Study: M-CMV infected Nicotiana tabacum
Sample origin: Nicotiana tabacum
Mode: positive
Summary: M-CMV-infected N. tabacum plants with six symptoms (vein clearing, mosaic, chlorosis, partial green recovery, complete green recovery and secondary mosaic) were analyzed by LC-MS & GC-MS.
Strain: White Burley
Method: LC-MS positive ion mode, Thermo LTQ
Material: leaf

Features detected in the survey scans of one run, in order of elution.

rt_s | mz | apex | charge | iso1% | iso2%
316 | 856.6 | 1.4e4 | 1 | 66 | -
316 | 306.2 | 3.5e4 | - | - | -
316 | 769.4 | 2.8e4 | - | - | -
316 | 739.4 | 2.5e4 | - | - | -
316 | 607.6 | 2.4e4 | 1 | 47 | -
316 | 738.6 | 2.0e4 | - | - | -
316 | 307.2 | 1.6e4 | - | - | -
316 | 781.7 | 1.5e4 | 1 | 60 | -
316 | 414.5 | 1.0e4 | - | - | -
316 | 877.6 | 9.0e3 | - | - | -
316 | 680.6 | 9.0e3 | - | - | -
316 | 904.6 | 9.0e3 | - | - | -
316 | 259.3 | 8.5e3 | - | - | -
316 | 806.9 | 8.3e3 | - | - | -
316 | 384.3 | 2.1e4 | - | - | -
316 | 907.6 | 1.6e4 | - | - | -
317 | 864.9 | 1.3e4 | - | - | -
317 | 929.6 | 8.9e3 | - | - | -
317 | 389.4 | 2.6e4 | - | - | -
317 | 674.5 | 2.3e4 | - | - | -
317 | 706.8 | 1.7e4 | - | - | -
317 | 638.8 | 1.7e4 | - | - | -
317 | 718.1 | 1.7e4 | - | - | -
317 | 723.5 | 1.2e4 | - | - | -
317 | 491.5 | 1.1e4 | - | - | -
317 | 657.8 | 1.1e4 | - | - | -
317 | 714.2 | 1.1e4 | 1 | 63 | -
317 | 270.4 | 1.1e4 | - | - | -
317 | 682.3 | 1.1e4 | - | - | -
317 | 368.4 | 1.0e4 | - | - | -
317 | 549.8 | 9.6e3 | - | - | -
318 | 642.8 | 1.5e4 | - | - | -
318 | 695.7 | 1.5e4 | - | - | -
318 | 411.3 | 9.9e3 | - | - | -
318 | 428.3 | 9.1e3 | - | - | -
319 | 314.1 | 3.9e4 | - | - | -
319 | 327.3 | 3.8e4 | - | - | -
319 | 531.4 | 3.7e4 | - | - | -
319 | 328.3 | 2.9e4 | - | - | -
319 | 614.5 | 2.5e4 | 1 | 42 | -
319 | 315.3 | 1.7e4 | - | - | -
319 | 743.5 | 1.3e4 | 1 | 75 | -
319 | 417.4 | 1.3e4 | - | - | -
319 | 441.5 | 8.5e3 | - | - | -
319 | 422.8 | 8.4e3 | - | - | -
319 | 122.9 | 2.0e4 | - | - | -
319 | 317.4 | 1.8e4 | - | - | -
319 | 619.5 | 1.6e4 | 1 | 47 | -
319 | 606.8 | 1.1e4 | - | - | -
320 | 638.1 | 4.9e4 | - | - | -
320 | 149.0 | 4.5e4 | - | - | -
320 | 294.4 | 2.5e4 | - | - | -
320 | 644.9 | 1.1e4 | - | - | -
320 | 567.0 | 1.0e4 | - | - | -
320 | 594.4 | 9.2e3 | - | - | -
320 | 605.8 | 8.7e3 | - | - | -
320 | 572.5 | 3.5e4 | - | - | -
320 | 293.3 | 2.9e4 | - | - | -
320 | 880.1 | 2.3e4 | - | - | -
320 | 483.4 | 1.3e4 | - | - | -
320 | 573.4 | 3.6e4 | - | - | -
320 | 122.4 | 1.5e4 | - | - | -
321 | 882.3 | 2.2e4 | - | - | -
321 | 554.7 | 1.9e4 | - | - | -
321 | 321.8 | 1.5e4 | - | - | -
321 | 571.2 | 1.5e4 | - | - | -
321 | 441.0 | 1.3e4 | - | - | -
321 | 276.3 | 1.1e4 | - | - | -
321 | 975.8 | 1.1e4 | - | - | -
321 | 601.0 | 1.0e4 | - | - | -
321 | 595.8 | 1.0e4 | - | - | -
321 | 878.0 | 8.3e3 | - | - | -
321 | 421.4 | 3.0e4 | - | - | -
321 | 552.4 | 2.0e4 | - | - | -
321 | 422.5 | 1.7e4 | - | - | -
321 | 775.8 | 1.7e4 | - | - | -
321 | 601.5 | 1.4e4 | 1 | 60 | -
321 | 904.1 | 1.4e4 | - | - | -
321 | 617.9 | 1.2e4 | - | - | -
321 | 894.8 | 1.1e4 | - | - | -
321 | 853.1 | 1.1e4 | - | - | -
321 | 334.3 | 1.0e4 | - | - | -
321 | 792.9 | 9.9e3 | - | - | -
322 | 550.8 | 3.7e4 | - | - | -
322 | 160.5 | 2.5e4 | - | - | -
322 | 977.6 | 1.1e4 | 1 | 75 | -
322 | 957.8 | 1.7e4 | - | - | -
322 | 269.3 | 1.4e4 | - | - | -
322 | 883.4 | 1.4e4 | 1 | 73 | -
322 | 445.5 | 1.3e4 | - | - | -
323 | 631.8 | 4.7e4 | - | - | -
323 | 423.3 | 2.2e4 | 1 | 39 | -
323 | 200.3 | 2.1e4 | - | - | -
323 | 923.9 | 1.5e4 | 1 | 40 | -
323 | 409.4 | 1.2e4 | - | - | -
323 | 850.7 | 9.9e3 | - | - | -
323 | 803.9 | 9.8e3 | - | - | -
323 | 760.1 | 9.7e3 | 1 | 69 | -
323 | 928.1 | 9.3e3 | - | - | -
323 | 537.1 | 8.4e3 | - | - | -
323 | 767.7 | 2.5e4 | - | - | -
323 | 839.7 | 1.9e4 | 1 | 40 | -
323 | 882.0 | 1.9e4 | 1 | 78 | -
323 | 789.8 | 1.4e4 | - | - | -
323 | 363.1 | 1.1e4 | - | - | -
323 | 771.8 | 1.1e4 | 1 | 69 | -
323 | 865.4 | 1.0e4 | - | - | -
323 | 878.9 | 1.0e4 | - | - | -
323 | 761.9 | 9.8e3 | - | - | -
323 | 625.3 | 9.5e3 | - | - | -
323 | 764.3 | 9.5e3 | - | - | -
323 | 354.4 | 8.6e3 | - | - | -
323 | 961.4 | 4.2e4 | 1 | 48 | -
323 | 719.8 | 3.0e4 | 1 | 67 | -
323 | 311.3 | 2.3e4 | - | - | -
323 | 902.9 | 2.2e4 | 1 | 61 | -
323 | 827.9 | 2.1e4 | - | - | -
323 | 395.4 | 1.8e4 | - | - | -
323 | 810.7 | 1.6e4 | - | - | -
323 | 785.5 | 1.5e4 | - | - | -
323 | 742.6 | 1.4e4 | - | - | -
323 | 757.6 | 1.4e4 | 1 | 60 | -
323 | 714.5 | 1.4e4 | - | - | -
323 | 715.8 | 1.4e4 | - | - | -
323 | 359.4 | 1.3e4 | - | - | -
323 | 609.5 | 1.3e4 | - | - | -
323 | 971.1 | 1.2e4 | - | - | -
323 | 226.3 | 1.2e4 | - | - | -
323 | 389.4 | 1.2e4 | - | - | -
323 | 744.7 | 1.1e4 | - | - | -
323 | 893.7 | 1.1e4 | - | - | -
323 | 795.9 | 1.0e4 | - | - | -
323 | 671.7 | 1.0e4 | - | - | -
323 | 926.0 | 1.0e4 | - | - | -
323 | 813.6 | 1.0e4 | - | - | -
323 | 877.0 | 9.9e3 | - | - | -
323 | 892.6 | 8.9e3 | - | - | -
323 | 654.4 | 8.7e3 | - | - | -
323 | 787.8 | 8.4e3 | - | - | -
324 | 392.3 | 1.3e4 | - | - | -
324 | 824.9 | 1.3e4 | - | - | -
324 | 982.8 | 9.6e3 | - | - | -
324 | 856.2 | 8.8e3 | - | - | -
324 | 511.5 | 3.1e4 | 1 | 30 | -
324 | 861.8 | 2.6e4 | - | - | -
324 | 404.3 | 1.7e4 | - | - | -
324 | 991.8 | 1.5e4 | - | - | -
324 | 420.2 | 1.1e4 | - | - | -
324 | 944.2 | 9.0e3 | - | - | -
324 | 275.3 | 8.2e3 | - | - | -
325 | 561.5 | 2.7e4 | - | - | -
325 | 834.4 | 2.6e4 | 1 | 80 | -
325 | 206.2 | 2.5e4 | - | - | -
325 | 231.3 | 2.4e4 | - | - | -
325 | 576.8 | 2.3e4 | - | - | -
325 | 881.1 | 2.3e4 | - | - | -
325 | 95.4 | 2.2e4 | - | - | -
325 | 233.4 | 2.1e4 | - | - | -
325 | 425.5 | 2.0e4 | - | - | -
325 | 215.3 | 1.9e4 | - | - | -
325 | 465.2 | 1.8e4 | - | - | -
325 | 607.3 | 1.6e4 | - | - | -
325 | 885.1 | 1.6e4 | - | - | -
325 | 968.9 | 1.6e4 | - | - | -
325 | 541.6 | 1.3e4 | - | - | -
325 | 879.7 | 1.2e4 | - | - | -
325 | 770.8 | 1.1e4 | - | - | -
325 | 681.6 | 1.1e4 | - | - | -
325 | 750.6 | 1.0e4 | - | - | -
325 | 322.4 | 2.4e4 | - | - | -
325 | 906.1 | 2.2e4 | - | - | -
325 | 927.1 | 1.2e4 | - | - | -
325 | 745.1 | 1.2e4 | - | - | -
325 | 814.5 | 1.1e4 | - | - | -
325 | 740.5 | 9.6e3 | - | - | -
325 | 713.3 | 8.6e3 | - | - | -
325 | 703.9 | 9.5e3 | - | - | -
326 | 518.5 | 1.9e4 | - | - | -
326 | 540.5 | 1.7e4 | - | - | -
326 | 610.8 | 1.6e4 | 1 | 56 | -
326 | 394.4 | 1.6e4 | - | - | -
326 | 821.8 | 1.5e4 | - | - | -
326 | 294.6 | 1.5e4 | - | - | -
326 | 969.9 | 1.4e4 | - | - | -
326 | 405.4 | 1.4e4 | - | - | -
326 | 819.0 | 1.3e4 | - | - | -
326 | 878.6 | 1.1e4 | - | - | -
326 | 285.3 | 1.1e4 | - | - | -
326 | 236.2 | 1.0e4 | - | - | -
326 | 664.5 | 1.0e4 | - | - | -
326 | 258.3 | 9.4e3 | - | - | -
326 | 520.5 | 8.4e3 | - | - | -
326 | 936.6 | 2.1e4 | - | - | -
326 | 620.6 | 1.3e4 | - | - | -
326 | 737.8 | 1.2e4 | - | - | -
326 | 954.0 | 1.2e4 | 1 | 62 | -
326 | 808.7 | 1.1e4 | - | - | -
326 | 444.4 | 1.1e4 | - | - | -
326 | 945.5 | 1.0e4 | - | - | -
326 | 995.4 | 9.3e3 | - | - | -
